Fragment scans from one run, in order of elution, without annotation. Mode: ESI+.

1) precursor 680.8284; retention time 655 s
#mz,rel_int [%]
117.096,100.0
447.295,97.9
505.337,93.2
433.281,91.1
665.448,85.6
621.421,80.1
563.377,78.7
389.254,74.6
431.282,72.3
607.405,71.6
491.320,68.0
175.138,67.9
460.304,66.2
549.363,62.5
489.325,59.2
409.270,55.0
438.291,55.0
375.237,52.6
402.264,52.1
467.313,49.9
518.347,45.0
380.249,40.6
677.711,40.0
677.959,36.3
157.126,35.8
677.460,34.8
233.179,34.6
496.333,34.4
666.452,34.0
186.128,33.7
99.086,33.6
547.365,33.5
373.242,33.4

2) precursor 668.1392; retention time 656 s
#mz,rel_int [%]
447.295,100.0
621.421,88.5
389.254,83.0
409.270,82.9
438.291,82.2
505.337,77.2
563.378,76.8
467.313,70.7
496.334,63.0
117.096,54.6
380.250,52.4
525.354,46.2
438.794,42.4
467.814,39.1
175.137,38.0
409.772,36.6
371.244,35.2
622.425,33.6
186.129,33.0
313.202,33.0
496.835,31.5
448.298,27.4
525.856,27.3
233.179,27.3
331.213,27.1
351.229,27.0
380.751,26.5
564.382,25.9
666.452,24.9
554.376,24.8
506.341,23.8
429.284,20.7
583.398,20.5
157.109,20.3
215.150,19.3
554.878,18.8

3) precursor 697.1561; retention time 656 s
#mz,rel_int [%]
117.096,100.0
453.296,95.4
447.296,94.1
679.463,90.5
438.291,86.7
389.255,86.5
693.714,84.5
563.382,83.8
482.316,81.7
424.276,80.7
651.433,77.8
409.270,74.1
175.138,72.4
505.336,72.3
621.421,71.4
361.222,69.0
511.340,64.2
380.250,61.1
419.266,59.2
467.311,58.3
665.445,57.4
433.279,56.9
186.129,56.3
496.332,55.7
593.394,55.1
395.251,53.9
366.235,53.7
460.305,49.9
477.306,49.9
157.127,47.3
431.284,46.9
693.461,46.4
535.347,45.8
313.201,44.6
489.325,43.6
518.345,43.3

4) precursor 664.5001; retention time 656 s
#mz,rel_int [%]
447.295,100.0
505.337,91.0
621.421,88.5
563.379,79.1
389.253,75.5
409.270,73.4
438.291,67.5
467.312,66.2
380.249,52.2
117.096,52.1
496.334,51.8
175.137,43.7
525.353,35.4
313.202,31.8
438.794,31.6
622.424,30.2
467.814,29.9
554.375,29.7
351.228,27.6
496.835,27.6
371.244,27.3
409.774,27.1
331.212,26.1
186.128,25.8
157.125,24.0
233.179,23.9
448.301,22.7
506.341,22.4
564.382,21.2
525.854,20.8
157.109,19.8
380.750,18.2
583.396,18.0
554.875,17.1

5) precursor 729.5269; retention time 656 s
#mz,rel_int [%]
117.096,100.0
175.137,83.8
447.294,80.7
446.288,66.0
679.461,65.2
621.421,63.1
505.341,62.0
389.254,58.8
233.179,58.4
157.126,58.3
99.086,54.4
504.330,52.9
409.269,52.1
563.379,50.5
637.418,49.2
417.269,48.9
726.496,46.1
405.249,45.5
695.456,45.3
726.161,43.0
475.309,42.3
682.470,42.0
579.375,41.9
463.291,40.2
438.291,40.0
521.332,39.8
467.316,39.6
115.080,38.9
388.246,37.9
533.348,37.2
446.792,34.8
133.090,34.1
380.250,33.4
709.474,33.4
313.202,32.9
504.832,32.9

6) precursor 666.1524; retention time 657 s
#mz,rel_int [%]
447.295,100.0
621.420,87.0
505.336,85.8
563.378,78.0
389.253,75.2
467.312,61.2
409.270,60.7
438.290,58.7
117.096,53.1
496.332,48.4
175.137,41.5
380.249,40.4
525.354,32.5
622.424,29.6
438.792,28.6
467.814,27.7
186.128,26.0
371.243,26.0
313.201,25.5
496.833,24.6
564.381,24.3
554.375,24.1
506.340,23.5
409.772,23.5
351.227,23.3
233.177,23.3
448.298,22.8
331.211,22.6
525.855,20.4
157.108,19.1
157.125,18.8
99.085,18.3
583.396,16.5
380.751,16.4

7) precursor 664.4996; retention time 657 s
#mz,rel_int [%]
447.295,100.0
621.421,84.5
505.336,84.5
563.377,83.9
389.254,74.5
438.291,66.8
467.312,64.6
409.270,64.2
496.332,53.9
117.096,51.5
380.250,50.5
175.137,40.1
525.352,35.0
313.201,31.3
438.793,29.7
331.212,28.1
496.834,26.0
409.771,25.8
371.243,25.6
448.299,25.6
467.814,25.4
351.229,25.0
186.128,24.7
622.421,24.2
233.178,24.1
564.383,23.7
554.373,22.8
157.126,21.8
506.340,20.5
429.284,20.2
157.108,19.5
525.853,18.7
99.086,17.8
583.395,17.7
115.080,17.4

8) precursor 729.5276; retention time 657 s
#mz,rel_int [%]
117.096,100.0
175.137,87.4
679.461,71.3
447.294,66.2
505.335,56.7
621.417,53.8
563.379,53.5
446.288,53.5
695.455,52.9
475.308,52.9
389.254,49.7
157.126,48.8
417.266,47.0
637.418,46.3
533.351,45.7
504.330,44.8
521.332,43.6
233.178,43.4
405.249,42.0
463.289,39.8
438.290,39.6
99.085,39.4
409.269,35.0
579.371,33.3
467.311,32.9
87.049,32.2
313.203,30.0
726.494,29.6
726.161,29.5
186.129,29.3
115.080,29.2
665.447,29.0
388.247,28.9
562.368,28.6
380.249,28.2
496.329,26.1

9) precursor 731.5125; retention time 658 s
#mz,rel_int [%]
447.294,100.0
446.287,95.7
117.095,93.5
505.337,86.1
679.463,84.5
504.330,82.1
475.309,82.0
409.268,81.8
389.252,79.0
533.351,77.1
175.138,76.0
563.376,73.4
621.420,71.8
438.291,69.1
405.249,68.5
562.371,68.4
467.310,68.0
388.246,67.6
496.333,66.6
417.267,64.6
695.456,64.4
157.127,63.4
186.128,55.3
380.249,55.1
463.289,53.8
475.809,50.0
637.414,49.2
504.834,48.8
99.085,45.8
525.354,45.6
438.792,42.9
453.297,42.3
521.332,41.6
133.090,40.3
579.372,40.1
233.179,39.7

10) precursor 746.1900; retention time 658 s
#mz,rel_int [%]
468.304,100.0
447.294,87.6
438.290,76.4
410.262,75.9
497.324,75.0
439.281,74.6
563.378,73.4
737.503,73.1
117.096,70.9
505.337,70.0
679.462,69.6
389.252,68.1
621.420,61.7
467.312,60.8
739.486,58.9
526.345,57.8
409.271,57.6
496.334,54.8
449.273,54.8
555.364,53.9
391.235,51.5
380.249,50.8
681.443,50.3
175.138,49.2
381.241,46.8
99.085,45.7
525.351,44.1
157.126,43.6
613.408,42.6
526.846,41.0
554.375,39.4
507.321,39.2
186.128,39.0
233.178,38.9
497.826,37.4
584.384,36.9

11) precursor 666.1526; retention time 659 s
#mz,rel_int [%]
447.294,100.0
505.335,87.5
621.418,86.3
563.376,77.1
389.252,69.5
438.289,61.5
409.268,59.8
117.095,57.4
467.310,54.4
496.331,50.6
380.248,42.4
175.136,42.3
525.351,35.8
438.790,32.4
467.812,26.9
622.422,26.6
313.200,25.9
233.178,25.7
351.227,25.6
409.771,25.0
506.338,24.8
448.296,24.7
371.242,24.5
564.379,24.1
186.128,23.1
331.211,23.1
554.373,23.0
496.833,22.6
157.126,21.2
525.854,20.7
380.749,18.6
99.085,16.6
157.108,16.5
583.394,15.6

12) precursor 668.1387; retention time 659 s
#mz,rel_int [%]
447.294,100.0
409.269,94.1
621.418,92.3
438.289,91.9
505.335,86.5
389.252,83.0
467.310,79.0
563.377,71.5
496.331,70.9
380.248,62.4
117.095,53.8
525.352,43.2
467.812,42.3
438.791,42.2
175.137,39.8
409.770,39.4
351.227,34.1
554.374,34.0
622.423,32.7
313.201,32.5
496.833,32.1
186.128,31.8
371.242,30.0
525.854,28.1
380.750,27.8
448.297,27.4
331.211,27.2
506.338,25.0
564.380,24.4
233.177,24.0
157.108,22.6
583.392,20.5
342.221,19.8

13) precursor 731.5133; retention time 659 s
#mz,rel_int [%]
446.287,100.0
447.294,99.0
117.095,96.2
475.307,93.7
417.266,91.0
504.328,85.8
505.335,84.8
438.291,80.4
621.417,79.4
679.460,73.7
175.137,73.5
409.267,73.5
563.374,73.2
467.311,72.0
533.350,70.7
389.251,69.7
405.246,66.3
157.126,65.7
562.369,64.7
388.245,63.2
695.456,60.5
380.249,59.0
463.289,56.8
496.330,55.8
347.206,54.4
99.085,50.1
233.178,48.6
637.413,47.4
475.808,46.2
533.850,46.0
359.226,44.4
186.128,44.3
525.349,43.5
579.372,42.1
504.830,41.4
467.813,40.7

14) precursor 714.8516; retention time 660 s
#mz,rel_int [%]
117.095,100.0
447.292,84.9
679.458,66.0
709.468,64.6
175.136,64.4
505.334,63.5
711.817,62.8
419.262,62.2
477.305,62.2
563.380,60.6
389.252,59.7
453.296,55.7
621.418,54.4
438.291,54.2
424.274,53.7
535.345,53.0
482.316,52.6
467.310,52.5
651.429,50.0
667.455,49.7
667.787,49.0
395.254,48.4
233.178,47.7
593.386,44.7
511.336,43.9
668.125,42.7
361.222,42.3
157.126,41.5
380.249,40.8
186.127,39.7
409.269,38.7
99.085,38.3
540.358,38.2
711.483,36.7
569.381,35.4
496.331,35.3

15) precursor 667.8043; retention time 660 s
#mz,rel_int [%]
447.293,100.0
621.417,85.8
505.334,83.8
438.288,75.3
563.375,72.2
389.251,70.1
467.309,66.7
409.267,65.1
380.246,56.3
496.329,55.1
117.095,52.1
525.350,41.1
175.136,37.2
467.811,34.6
438.790,33.9
409.769,29.6
622.420,29.3
496.831,29.1
371.241,27.8
554.371,27.5
351.227,27.2
313.200,25.7
186.127,25.7
564.378,24.6
331.210,24.5
448.294,23.2
157.107,23.0
525.851,22.4
506.336,22.2
233.177,21.9
380.748,20.3
583.392,18.8
429.281,15.3

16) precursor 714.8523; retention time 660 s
#mz,rel_int [%]
117.095,100.0
175.136,80.2
447.292,68.0
679.460,63.5
482.315,59.3
505.334,59.0
389.251,58.9
709.468,58.6
621.416,58.1
563.373,56.6
651.427,54.2
424.272,52.1
419.262,50.0
467.309,49.6
438.290,49.4
409.269,48.9
496.331,48.7
593.386,47.8
667.787,46.5
511.335,45.3
453.294,42.7
477.303,42.2
115.079,40.1
99.085,39.5
380.246,39.1
395.252,38.9
535.342,38.9
157.125,38.3
361.219,38.2
667.453,37.5
711.815,36.6
233.178,34.9
525.348,34.1
540.355,30.5
186.127,30.4
453.795,28.7

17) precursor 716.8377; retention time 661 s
#mz,rel_int [%]
482.315,100.0
447.293,83.0
117.095,80.6
424.273,76.5
453.293,76.5
438.289,76.4
505.334,74.4
419.261,74.4
511.338,70.5
467.310,69.4
389.251,69.1
679.460,67.3
409.267,64.4
621.417,63.8
395.253,62.8
563.374,60.4
380.246,59.4
651.427,55.8
709.471,54.9
477.303,53.6
175.136,50.6
540.357,50.3
453.798,46.6
424.773,46.3
366.231,45.8
361.220,45.8
496.329,45.1
535.342,44.2
593.387,42.2
482.815,41.2
511.835,41.1
157.126,39.6
233.178,34.4
554.367,34.2
467.811,33.9
569.380,33.9

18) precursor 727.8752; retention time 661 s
#mz,rel_int [%]
117.095,100.0
447.292,96.8
175.137,92.8
679.457,89.6
505.333,88.5
725.486,81.1
475.307,73.6
446.285,73.4
409.268,72.0
695.455,70.8
389.251,70.4
621.416,70.3
504.327,69.4
417.265,68.4
438.289,67.3
563.376,67.1
467.310,66.3
405.247,60.2
233.177,56.2
388.246,55.4
725.822,54.6
533.348,53.0
380.247,52.8
521.329,50.6
157.126,49.2
637.410,48.7
463.286,48.2
115.079,46.0
726.152,45.2
562.368,44.6
496.328,43.6
99.086,43.0
446.789,40.5
591.386,39.5
579.369,37.7
467.811,37.4

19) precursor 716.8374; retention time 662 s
#mz,rel_int [%]
453.295,100.0
424.273,99.4
482.314,95.2
117.095,94.9
447.293,91.2
679.459,85.2
511.336,78.6
438.290,78.4
709.470,76.5
389.252,68.7
395.251,68.5
419.262,68.4
505.333,65.5
621.418,62.1
563.376,61.7
175.136,58.9
467.310,58.3
540.354,57.9
453.795,56.3
651.428,56.2
409.270,55.5
477.304,54.0
496.331,53.5
535.347,49.3
424.774,46.7
361.221,45.3
525.350,45.1
380.249,44.6
482.816,43.1
157.126,43.0
593.386,42.7
366.231,42.6
569.378,42.5
99.085,41.5
511.836,41.1
438.790,40.7

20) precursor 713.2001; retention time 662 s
#mz,rel_int [%]
117.095,100.0
453.295,91.8
438.289,74.1
709.469,73.8
621.416,72.9
679.458,72.4
447.293,70.6
389.251,70.2
482.315,69.2
424.272,67.3
505.335,67.1
563.376,65.5
511.336,65.2
409.269,63.9
419.263,63.2
477.305,63.2
651.428,61.0
467.308,60.8
175.136,60.5
395.253,58.2
380.249,56.3
593.385,53.0
535.344,50.7
540.354,48.9
233.178,48.1
496.333,46.0
157.126,43.9
361.220,42.6
667.789,42.3
99.085,39.5
453.798,37.9
569.375,36.8
186.128,36.7
467.812,36.5
115.080,36.0
366.233,35.2

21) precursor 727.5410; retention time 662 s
#mz,rel_int [%]
117.095,100.0
447.292,94.9
446.287,88.8
725.485,80.2
389.252,77.7
409.267,76.1
475.307,75.9
621.417,72.9
417.266,70.8
679.458,70.7
505.335,70.5
175.136,67.7
438.287,66.3
725.822,63.9
563.373,63.8
467.310,61.3
405.247,59.6
504.326,56.8
695.453,54.3
233.178,54.2
533.348,53.5
388.245,50.5
562.368,47.2
496.329,47.2
475.809,45.9
463.290,44.3
637.413,44.0
668.121,42.8
157.127,42.7
380.246,42.6
579.373,42.3
99.085,40.6
115.079,39.2
521.329,38.6
701.811,37.8
725.238,35.6

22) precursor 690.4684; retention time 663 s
#mz,rel_int [%]
667.790,100.0
667.455,84.3
668.124,69.6
668.459,30.1
687.138,28.2
687.471,21.1
686.800,19.7
687.804,10.8
668.791,8.5
688.138,3.9
671.195,3.7
671.450,3.5
669.133,3.2
688.460,3.2
688.955,2.8
667.360,2.8
117.095,2.7
175.135,2.4
688.711,2.4
447.295,2.3
505.334,2.2
313.201,1.9
621.413,1.8
431.279,1.8
157.124,1.8
389.251,1.8
216.923,1.7
667.628,1.7
460.300,1.7
670.946,1.5
671.697,1.5
665.452,1.5
133.091,1.5
226.952,1.5
489.330,1.5
115.078,1.4

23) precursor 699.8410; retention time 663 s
#mz,rel_int [%]
697.139,100.0
696.807,94.5
697.478,67.7
117.095,57.9
447.292,49.2
621.417,48.9
697.812,46.6
563.377,45.4
175.137,43.9
433.280,40.6
431.281,40.1
505.335,38.5
460.304,35.2
518.346,33.7
389.250,33.7
157.124,33.3
679.460,31.9
438.290,31.3
607.405,31.1
682.458,31.1
665.442,30.8
491.320,30.6
549.361,30.2
467.308,29.6
489.320,29.6
682.131,29.3
402.260,28.6
409.271,27.4
87.049,26.0
373.238,25.8
99.085,25.7
402.763,24.7
380.246,23.3
467.814,23.0
375.237,22.9
525.354,21.4

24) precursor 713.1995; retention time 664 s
#mz,rel_int [%]
117.095,100.0
447.294,89.8
453.296,85.9
438.291,82.3
679.460,81.8
482.317,81.5
424.274,78.6
409.270,74.8
563.377,74.7
621.418,71.5
709.472,70.4
175.137,69.7
511.337,69.0
467.311,68.4
505.336,67.6
389.252,67.3
419.263,66.8
651.428,63.3
477.305,59.9
540.359,53.6
233.178,52.8
395.253,52.7
593.389,50.9
157.126,50.6
535.347,48.7
496.332,47.5
99.085,45.8
361.222,45.2
453.798,44.6
380.248,42.9
482.817,39.6
525.353,38.5
115.080,37.4
366.232,36.8
438.792,36.6
569.381,35.8

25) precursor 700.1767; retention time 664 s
#mz,rel_int [%]
697.144,100.0
679.461,94.3
447.293,89.5
505.333,86.1
433.279,84.7
175.136,82.9
117.095,81.9
389.253,81.4
621.419,78.9
563.376,76.5
431.280,76.5
696.806,74.0
491.321,71.0
549.364,68.8
665.444,68.5
460.304,66.7
489.323,64.7
409.269,64.4
438.289,62.8
607.406,62.6
402.262,62.1
375.238,58.6
697.482,56.7
373.240,53.4
496.333,50.7
467.312,50.0
518.346,48.8
115.080,47.9
99.085,46.3
697.816,45.6
438.789,43.7
380.249,43.3
157.126,41.5
233.179,40.9
409.769,40.0
547.364,39.7

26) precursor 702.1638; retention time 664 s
#mz,rel_int [%]
389.251,100.0
117.096,99.2
447.293,97.3
679.460,97.1
433.280,94.9
621.418,93.5
460.302,92.2
505.337,90.5
665.445,89.1
409.270,88.7
438.289,88.6
402.260,88.5
431.284,87.1
175.137,84.7
489.324,78.1
375.238,71.7
525.353,70.5
467.312,69.9
518.344,69.6
491.320,67.7
496.332,63.6
563.376,63.3
380.248,60.7
496.833,57.6
549.362,57.4
438.790,56.4
467.814,56.3
607.400,54.6
186.127,54.3
682.468,53.8
547.363,51.4
431.784,50.4
682.133,49.3
402.764,48.1
373.241,48.0
157.127,47.7

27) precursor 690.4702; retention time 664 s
#mz,rel_int [%]
667.792,100.0
687.139,91.8
667.457,77.9
687.472,74.4
668.126,61.2
686.803,54.1
687.806,37.7
668.461,30.6
688.143,16.0
668.796,9.9
688.472,6.8
175.137,5.1
671.196,4.7
671.451,4.6
447.296,4.5
117.095,4.4
670.948,4.2
505.335,3.8
115.081,3.5
233.178,3.2
409.273,3.2
496.336,3.2
433.275,3.1
518.349,2.9
157.124,2.9
460.298,2.9
688.712,2.9
621.414,2.8
438.289,2.8
679.456,2.8
491.321,2.7
402.260,2.6
671.696,2.5
688.966,2.3
669.133,2.2
186.128,2.2

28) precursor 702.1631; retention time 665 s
#mz,rel_int [%]
447.293,100.0
402.260,88.8
117.095,88.7
679.458,88.6
431.282,87.2
460.303,82.7
433.278,82.5
438.290,77.4
489.325,77.0
467.312,76.1
175.138,75.9
621.417,75.5
409.270,71.4
505.334,70.9
665.447,70.7
563.376,66.1
491.319,65.0
375.238,60.2
389.253,60.2
489.825,59.4
373.240,59.3
496.331,58.6
549.361,57.7
607.405,53.8
518.345,53.6
380.249,50.3
547.365,50.1
157.126,46.3
525.350,46.1
233.178,43.9
518.849,41.9
431.787,41.7
467.814,41.0
460.805,38.4

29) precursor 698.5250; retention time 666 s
#mz,rel_int [%]
117.096,100.0
433.277,88.8
460.303,84.7
447.294,84.1
431.282,83.2
679.462,81.9
489.323,81.2
438.290,79.1
175.137,76.4
505.336,74.6
621.419,74.5
409.270,74.4
467.311,71.4
389.251,71.0
665.444,66.1
402.261,64.4
518.345,61.8
549.362,60.5
607.404,60.4
491.321,58.5
496.332,57.8
547.367,54.6
563.378,54.1
373.241,52.0
380.249,51.4
157.126,51.3
375.236,50.9
438.794,43.1
525.351,42.7
233.179,42.5
460.806,42.3
696.804,39.6
115.080,38.2
431.783,36.0
99.086,34.7
186.128,34.6

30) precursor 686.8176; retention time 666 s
#mz,rel_int [%]
667.455,100.0
667.789,98.7
668.126,69.8
447.293,49.5
505.336,46.2
621.419,45.8
679.460,45.7
467.310,42.8
117.096,42.6
409.268,36.8
563.377,36.4
496.333,36.0
438.289,35.9
389.250,35.7
380.250,35.2
668.460,27.1
175.136,24.7
467.814,23.7
683.138,21.9
496.832,21.1
683.465,19.8
554.371,19.7
115.079,19.5
525.350,19.5
186.129,17.6
438.794,17.2
680.463,17.2
409.770,17.1
503.318,16.4
525.854,16.0
233.178,14.4
351.229,14.0
157.127,13.7
371.240,13.0
331.210,12.9
313.204,12.7

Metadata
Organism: Mus musculus
Acquired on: impact
Extract: 50% methanol
Infection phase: post
Method: LC-MS C18 positive ESI, maXis Impact
Health: healthy
Treatment: uninfected control
Latitude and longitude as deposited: 32.84 N, 117.26 W
Material: feces
Time: day 64 post-infection
